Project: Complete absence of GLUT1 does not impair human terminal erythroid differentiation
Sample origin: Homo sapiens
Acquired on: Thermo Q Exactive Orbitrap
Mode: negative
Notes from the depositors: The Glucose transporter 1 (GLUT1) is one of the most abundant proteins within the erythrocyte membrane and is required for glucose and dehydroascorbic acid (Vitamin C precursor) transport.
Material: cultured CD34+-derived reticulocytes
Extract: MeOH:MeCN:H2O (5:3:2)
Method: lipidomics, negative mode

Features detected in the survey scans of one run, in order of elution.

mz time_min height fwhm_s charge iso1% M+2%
355.1526 1.44 2.0e4 2 - - -
147.0471 1.44 1.6e4 2 - - -
177.9673 1.44 1.6e4 24 - - -
270.2520 1.44 1.5e4 25 - - -
250.1562 1.44 1.3e4 5 - - -
299.0439 1.44 1.3e4 15 - - -
1159.1653 1.44 1.2e4 3 - - -
369.9250 1.44 1.1e4 7 - - -
201.0346 1.44 1.1e4 7 - - -
157.0500 1.44 1.0e4 10 - - -
367.1761 1.45 4.3e4 2 - - -
187.0090 1.45 2.0e4 26 - - -
295.1914 1.45 1.9e4 2 - - -
248.1657 1.45 1.7e4 2 - - -
376.2256 1.45 1.6e4 10 - - -
219.9771 1.45 1.5e4 10 - - -
392.9649 1.45 1.2e4 6 - - -
474.2344 1.45 1.3e5 2 1 24 -
221.1542 1.45 1.2e5 4 1 14 -
350.2336 1.45 8.8e4 2 1 24 -
253.1809 1.45 7.2e4 4 1 18 -
310.1742 1.45 4.1e4 2 - - -
216.8799 1.45 1.5e4 9 - - -
227.1075 1.45 1.5e4 9 - - -
239.2013 1.45 1.5e4 16 - - -
216.8533 1.45 1.3e4 11 - - -
367.2124 1.46 1.3e5 3 1 24 -
323.1864 1.46 7.6e4 2 - - -
240.9683 1.46 3.4e4 37 - - -
185.0812 1.46 2.2e4 62 - - -
182.9205 1.46 1.7e4 14 - - -
745.1392 1.46 1.5e4 21 - - -
181.0862 1.46 1.4e4 11 - - -
217.0388 1.47 5.4e4 26 - - -
199.0970 1.47 2.0e4 26 - - -
359.0147 1.47 1.9e4 13 - - -
160.9728 1.47 1.6e4 14 - - -
383.1092 1.47 1.2e4 4 - - -
192.1022 1.47 1.0e4 2 - - -
172.1414 1.48 5.5e4 4 - - -
967.1963 1.48 4.3e4 14 - - -
220.1467 1.54 1.7e5 6 - - -
219.1747 1.54 1.3e5 6 - - -
191.9831 1.54 1.2e5 101 - - -
161.9125 1.54 8.3e4 17 - - -
218.0059 1.57 1.2e5 49 - - -
267.1136 1.57 7.7e4 2 - - -
253.1810 1.57 5.2e4 3 - - -
193.0861 1.57 5.0e4 15 - - -
174.9915 1.57 3.0e4 24 - - -
164.0204 1.57 2.9e4 29 - - -
193.0975 1.57 2.6e4 57 - - -
261.1493 1.57 2.6e4 8 - - -
505.9878 1.57 2.3e4 8 - - -
224.0317 1.57 2.0e4 8 - - -
126.0547 1.57 2.0e4 53 - - -
194.0928 1.57 1.9e4 4 - - -
223.0192 1.57 1.9e4 8 - - -
196.1084 1.57 1.8e4 4 - - -
167.0704 1.57 1.6e4 7 - - -
151.0865 1.58 3.7e4 109 - - -
203.0287 1.58 3.2e4 9 - - -
409.2233 1.58 3.2e4 2 - - -
169.1224 1.58 2.7e4 39 - - -
180.8586 1.58 2.6e4 15 - - -
182.9205 1.58 2.1e4 61 - - -
146.0236 1.58 1.8e4 48 - - -
159.0655 1.58 1.3e4 4 - - -
190.0981 1.58 4.1e4 87 - - -
176.9593 1.58 3.2e4 19 - - -
793.3801 1.58 3.2e4 3 1 63 -
162.8924 1.58 2.7e4 19 - - -
312.2262 1.58 2.3e4 4 - - -
156.8938 1.58 1.6e4 7 - - -
216.8534 1.58 1.5e4 6 - - -
167.0896 1.58 1.5e4 7 - - -
250.1193 1.58 1.4e4 7 - - -
157.0607 1.58 1.4e4 6 - - -
323.1863 1.59 7.4e4 3 - - -
150.0661 1.59 7.0e4 67 - - -
337.2022 1.59 5.3e4 4 - - -
299.2222 1.59 5.0e4 2 - - -
307.1915 1.59 4.1e4 2 - - -
307.1553 1.59 3.6e4 2 - - -
361.2493 1.59 1.9e4 2 - - -
306.0763 1.59 1.6e4 7 - - -
172.1050 1.59 1.6e4 9 - - -
221.0815 1.59 1.5e4 6 - - -
198.0764 1.59 1.4e4 4 - - -
201.8582 1.59 1.4e4 3 - - -
152.0817 1.59 1.4e4 6 - - -
201.9051 1.59 1.2e4 3 - - -
139.0752 1.59 1.1e4 2 - - -
385.2592 1.59 1.1e4 6 - - -
253.1419 1.60 1.5e5 3 - - -
241.1807 1.60 9.3e4 24 - - -
211.1082 1.60 6.7e4 96 - - -
257.2117 1.60 5.1e4 4 - - -
169.0972 1.60 4.2e4 83 - - -
157.0346 1.60 3.3e4 26 - - -
212.1035 1.60 3.2e4 47 - - -
141.0545 1.60 3.2e4 3 - - -
313.1501 1.60 2.4e4 2 - - -
150.0549 1.60 2.0e4 59 - - -
210.1243 1.60 1.8e4 7 - - -
161.0709 1.60 1.8e4 8 - - -
215.1647 1.60 1.8e4 8 - - -
154.0974 1.60 1.7e4 7 - - -
214.1443 1.60 1.7e4 7 - - -
151.0389 1.60 1.2e4 3 - - -
315.1818 1.60 1.2e4 4 - - -
320.2230 1.61 1.5e5 2 - - -
271.1915 1.61 7.4e4 3 - - -
167.0816 1.61 4.5e4 121 - - -
347.1009 1.61 4.1e4 2 - - -
348.0981 1.61 3.9e4 2 - - -
221.1291 1.61 2.6e4 62 - - -
165.1023 1.61 2.2e4 7 - - -
305.1753 1.61 1.8e4 5 - - -
174.1126 1.61 1.7e4 7 - - -
156.0655 1.61 1.7e4 59 - - -
1158.1674 1.61 1.3e4 4 - - -
183.1130 1.62 6.1e4 64 - - -
469.2440 1.62 3.9e4 2 - - -
168.0016 1.62 3.4e4 8 - - -
176.0820 1.62 3.3e4 31 - - -
125.0707 1.62 2.8e4 35 - - -
215.0923 1.62 2.2e4 8 - - -
238.9127 1.62 2.2e4 7 - - -
159.9381 1.62 2.1e4 7 - - -
295.1374 1.62 2.0e4 3 - - -
338.9888 1.62 1.9e4 7 - - -
270.1459 1.62 1.8e4 12 - - -
257.1507 1.62 1.6e4 7 - - -
131.0337 1.62 1.6e4 7 - - -
376.9870 1.62 1.6e4 6 - - -
133.0394 1.62 1.5e4 11 - - -
205.0976 1.62 1.5e4 5 - - -
177.8590 1.62 1.5e4 8 - - -
169.0608 1.62 1.3e4 7 - - -
513.3066 1.62 8.0e4 2 - - -
393.2281 1.62 4.9e4 2 - - -
142.0191 1.62 3.9e4 96 - - -
130.0398 1.62 3.6e4 75 - - -
127.0864 1.62 3.4e4 34 - - -
207.1133 1.62 3.2e4 83 - - -
317.1784 1.62 2.5e4 7 - - -
251.0595 1.62 2.4e4 2 - - -
208.1085 1.62 2.2e4 17 - - -
211.9186 1.62 2.2e4 8 - - -
472.2186 1.62 2.2e4 2 - - -
175.9615 1.62 2.1e4 16 - - -
239.0774 1.62 2.1e4 7 - - -
162.0478 1.62 1.8e4 4 - - -
183.1381 1.63 7.0e4 12 - - -
164.0819 1.63 5.2e4 44 - - -
163.0866 1.63 4.3e4 75 - - -
469.2800 1.63 3.1e4 2 - - -
179.0817 1.63 2.8e4 11 - - -
744.1391 1.63 2.3e4 8 - - -
262.1560 1.63 1.9e4 11 - - -
211.9287 1.63 1.6e4 7 - - -
1159.1648 1.63 1.4e4 5 - - -
203.0929 1.63 1.2e4 6 - - -
418.9735 1.64 9.9e4 2 - - -
462.9632 1.64 6.5e4 2 - - -
343.1911 1.64 1.4e4 3 - - -
201.0612 1.64 1.4e4 4 - - -
162.0186 1.64 1.1e4 3 - - -
345.2071 1.64 1.5e5 3 1 22 -
375.2175 1.64 1.2e5 2 - - -
438.2132 1.64 1.0e5 2 1 27 -
243.1964 1.64 4.7e4 3 - - -
392.9765 1.64 4.5e4 3 - - -
177.9672 1.64 2.0e4 31 - - -
1177.1756 1.64 1.5e4 6 - - -
201.1490 1.64 1.3e4 4 - - -
146.0712 1.64 1.2e4 3 - - -
283.1546 1.65 5.6e4 2 - - -
393.9626 1.65 1.7e4 7 - - -
427.2330 1.65 1.6e4 2 - - -
359.0146 1.65 1.5e4 7 - - -
144.1099 1.66 7.9e4 61 - - -
585.3435 1.66 4.9e4 2 - - -
255.1349 1.66 2.7e4 75 - - -
160.8916 1.66 2.1e4 6 - - -
477.2130 1.66 2.1e4 7 - - -
211.0971 1.66 1.2e4 4 - - -
381.2282 1.66 8.0e4 2 - - -
451.3066 1.66 4.9e4 2 - - -
213.1238 1.66 1.6e4 7 - - -
235.9608 1.66 1.5e4 2 - - -
353.1251 1.67 1.8e4 7 - - -
139.0500 1.67 1.5e4 5 - - -
225.1492 1.68 4.5e4 13 - - -
313.1809 1.68 3.1e4 2 - - -
316.9788 1.68 2.8e4 48 - - -
199.0969 1.68 2.6e4 8 - - -
197.1176 1.68 2.0e4 8 - - -
345.1555 1.68 1.9e4 2 - - -
181.1589 1.68 1.7e4 11 - - -
205.1088 1.68 1.4e4 4 - - -
258.9009 1.68 1.2e4 3 - - -
156.9898 1.69 4.9e4 40 - - -
283.1912 1.69 2.2e4 34 - - -
155.1066 1.69 2.0e4 61 - - -
141.0522 1.69 1.6e4 40 - - -
236.9767 1.70 1.5e5 44 - - -
335.2227 1.70 1.2e5 14 1 33 -
293.2118 1.70 4.6e4 6 - - -
277.0542 1.70 4.1e4 7 - - -
594.3411 1.70 3.8e4 5 - - -
876.1457 1.70 3.8e4 8 - - -
155.0815 1.70 3.7e4 35 - - -
219.0068 1.70 3.5e4 16 - - -
299.0057 1.70 3.4e4 12 - - -
219.1132 1.70 3.4e4 5 - - -
875.1442 1.70 3.1e4 7 - - -
237.9736 1.70 2.8e4 9 - - -
166.0976 1.70 2.6e4 50 - - -
131.0701 1.70 2.5e4 30 - - -
183.0766 1.70 2.3e4 13 - - -
299.0259 1.70 2.3e4 11 - - -
147.0551 1.70 2.2e4 13 - - -
237.9500 1.70 2.1e4 25 - - -
232.1830 1.70 1.7e4 4 - - -
220.1088 1.70 1.6e4 19 - - -
509.2363 1.71 1.5e5 3 - - -
277.6603 1.71 1.2e5 3 2 24 -
238.9686 1.71 1.0e5 30 - - -
453.1435 1.71 1.0e5 4 - - -
516.2442 1.71 1.0e5 3 - - -
495.1694 1.71 9.3e4 3 - - -
191.1069 1.71 7.9e4 27 - - -
490.2294 1.71 6.0e4 3 - - -
237.1132 1.71 5.7e4 9 - - -
317.9765 1.71 5.0e4 27 - - -
426.0216 1.71 4.5e4 7 - - -
277.2324 1.71 4.4e4 5 - - -
249.1858 1.71 4.3e4 16 - - -
190.9852 1.71 4.1e4 36 - - -
192.1137 1.71 3.7e4 7 - - -
420.1944 1.71 3.3e4 4 - - -
256.1998 1.71 3.1e4 4 - - -
187.1331 1.71 2.9e4 18 - - -
188.1284 1.71 2.8e4 80 - - -
205.0864 1.71 2.6e4 15 - - -
175.1116 1.71 2.4e4 7 - - -
181.0861 1.71 2.4e4 10 - - -
248.1401 1.71 2.4e4 15 - - -
241.1441 1.71 2.4e4 9 - - -
177.1024 1.71 2.4e4 13 - - -
132.0554 1.71 2.3e4 15 - - -
234.1246 1.71 2.2e4 15 - - -
142.0497 1.71 2.0e4 23 - - -
276.6994 1.73 9.8e4 5 - - -
487.2542 1.73 6.1e4 6 - - -
229.1804 1.73 4.6e4 4 - - -
222.1244 1.73 3.9e4 13 - - -
301.1446 1.73 3.5e4 102 - - -
277.3116 1.73 3.5e4 10 - - -
153.0658 1.73 3.2e4 49 - - -
519.2589 1.73 3.1e4 4 - - -
241.1078 1.73 2.5e4 10 - - -
204.1136 1.73 2.4e4 19 - - -
1115.2113 1.73 2.4e4 17 - - -
128.0340 1.73 2.1e4 59 - - -
288.1817 1.73 2.0e4 65 - - -
174.9537 1.73 1.9e4 40 - - -
239.1398 1.73 1.8e4 29 - - -
150.0008 1.73 1.6e4 50 - - -
174.9330 1.73 1.5e4 8 - - -
289.1297 1.74 1.3e5 2 - - -
137.0708 1.74 7.4e4 79 - - -
149.0596 1.74 2.0e4 61 - - -
152.0818 1.74 1.7e4 6 - - -
325.2386 1.74 2.2e4 6 - - -
277.1332 1.74 2.1e4 2 - - -
188.0822 1.74 1.7e4 19 - - -
140.0817 1.74 1.4e4 4 - - -
409.2592 1.75 4.4e4 3 - - -
319.2279 1.75 4.2e4 3 - - -
139.0865 1.75 3.8e4 57 - - -
337.2386 1.75 2.3e4 5 - - -
161.0710 1.75 2.1e4 8 - - -
196.1084 1.75 1.2e4 3 - - -
409.2231 1.76 9.9e4 2 1 23 -
414.2131 1.76 6.6e4 2 - - -
387.1939 1.76 6.3e4 2 - - -
127.5544 1.76 5.6e4 2 - - -
621.3100 1.76 5.4e4 2 - - -
301.1841 1.76 4.3e4 2 - - -
276.7050 1.76 4.0e4 2 - - -
278.1998 1.76 2.6e4 5 - - -
217.1084 1.76 1.7e4 13 - - -
131.0336 1.76 1.6e4 24 - - -
376.9872 1.76 1.6e4 15 - - -
1386.6852 1.76 1.6e4 4 - - -
164.0706 1.76 1.5e4 3 - - -
893.1560 1.76 1.5e4 8 - - -
278.6672 1.76 1.4e4 2 - - -
196.0972 1.76 1.4e4 4 - - -
323.1863 1.77 1.7e5 3 1 17 -
719.3439 1.77 1.0e5 3 1 51 -
506.9892 1.77 4.9e4 2 - - -
534.9843 1.77 4.7e4 2 - - -
267.1964 1.77 4.6e4 23 - - -
442.9933 1.77 4.2e4 2 - - -
625.3748 1.77 3.7e4 3 - - -
203.0288 1.77 3.0e4 39 - - -
309.1458 1.77 2.9e4 7 - - -
659.3223 1.77 2.3e4 3 - - -
202.9868 1.77 1.9e4 49 - - -
177.0912 1.77 1.8e4 26 - - -
722.3178 1.77 1.6e4 2 - - -
1116.2120 1.77 1.4e4 27 - - -
192.9807 1.77 1.3e4 8 - - -
349.2022 1.77 4.3e4 3 - - -
489.2127 1.77 2.9e4 2 - - -
253.1435 1.77 2.0e4 8 - - -
1176.1789 1.77 1.5e4 5 - - -
594.3407 1.77 1.4e4 2 - - -
135.8935 1.77 1.3e4 9 - - -
249.1494 1.78 7.2e4 3 - - -
172.0970 1.78 2.8e4 102 - - -
399.2751 1.78 1.7e4 5 - - -
238.9480 1.78 1.4e4 13 - - -
181.0862 1.78 1.3e4 4 - - -
231.1430 1.78 1.2e4 3 - - -
359.0147 1.78 1.2e4 15 - - -
669.4010 1.79 4.5e4 2 - - -
219.1749 1.79 4.3e4 3 - - -
156.1019 1.79 1.6e4 57 - - -
210.1243 1.79 1.6e4 17 - - -
211.9288 1.79 1.4e4 20 - - -
361.2387 1.79 4.8e4 4 1 30 -
208.9496 1.79 4.1e4 49 - - -
228.9789 1.79 2.1e4 47 - - -
213.1127 1.79 1.7e4 32 - - -
365.2331 1.80 1.2e5 3 1 21 -
291.1967 1.80 9.5e4 4 1 20 -
283.1549 1.80 6.5e4 3 - - -
307.1917 1.80 1.6e4 2 - - -
237.9779 1.80 1.5e4 3 - - -
167.0704 1.80 1.5e4 40 - - -
216.9917 1.80 1.0e4 20 - - -
313.2386 1.81 8.9e4 3 1 21 -
315.2538 1.81 5.0e4 3 - - -
470.2396 1.81 3.5e4 2 - - -
198.1574 1.81 1.8e4 10 - - -
223.0194 1.81 1.6e4 5 - - -
1158.1672 1.81 1.4e4 3 1 87 -
235.9638 1.81 1.3e4 5 - - -
363.2177 1.81 1.2e4 3 - - -
136.0392 1.81 1.2e4 10 - - -
314.0783 1.81 1.1e4 3 - - -
307.1587 1.81 5.4e4 2 1 28 61
507.3476 1.81 2.3e4 4 - - -
159.0654 1.81 1.2e4 6 - - -
465.2856 1.82 1.1e5 2 1 36 -
535.3067 1.82 2.6e4 2 - - -
141.0545 1.82 2.3e4 3 - - -
348.2756 1.82 2.0e4 9 - - -
187.0091 1.82 1.7e4 33 - - -
228.1683 1.82 1.6e4 7 - - -
139.0752 1.82 1.2e4 6 - - -
131.0602 1.82 1.1e4 15 - - -
489.2495 1.83 7.3e4 6 1 37 -
243.1964 1.83 5.9e4 3 - - -
1117.2109 1.83 1.4e4 5 - - -
172.1050 1.83 1.4e4 20 - - -
225.1603 1.83 1.3e4 3 - - -
160.8917 1.83 1.1e4 9 - - -
197.1540 1.84 1.1e5 11 - - -
279.1962 1.84 2.5e4 2 - - -
775.3702 1.84 2.3e4 2 - - -
211.9187 1.84 1.9e4 17 - - -
251.1286 1.84 1.3e4 6 - - -
267.2330 1.84 1.3e4 17 - - -
214.1526 1.84 1.2e4 5 - - -
895.1547 1.84 1.1e4 5 - - -
483.2753 1.85 1.5e5 3 1 31 -
350.1256 1.85 7.6e4 3 - - -
515.3015 1.85 4.3e4 2 - - -
347.1509 1.85 3.5e4 2 - - -
251.1651 1.85 2.5e4 5 - - -
299.0262 1.85 2.1e4 7 - - -
133.0395 1.85 1.1e4 9 - - -
171.0766 1.85 1.1e4 6 - - -
437.2544 1.85 1.4e5 2 1 24 -
216.8534 1.85 1.3e4 8 - - -
244.1552 1.85 1.1e4 8 - - -
567.2602 1.86 2.0e4 2 - - -
1345.7230 1.86 1.8e4 2 - - -
211.0972 1.86 1.2e4 4 - - -
497.2911 1.87 4.6e4 2 - - -
453.2857 1.87 1.9e4 2 - - -
175.9615 1.87 1.4e4 14 - - -
339.2540 1.87 1.3e4 8 - - -
223.0193 1.87 1.2e4 9 - - -
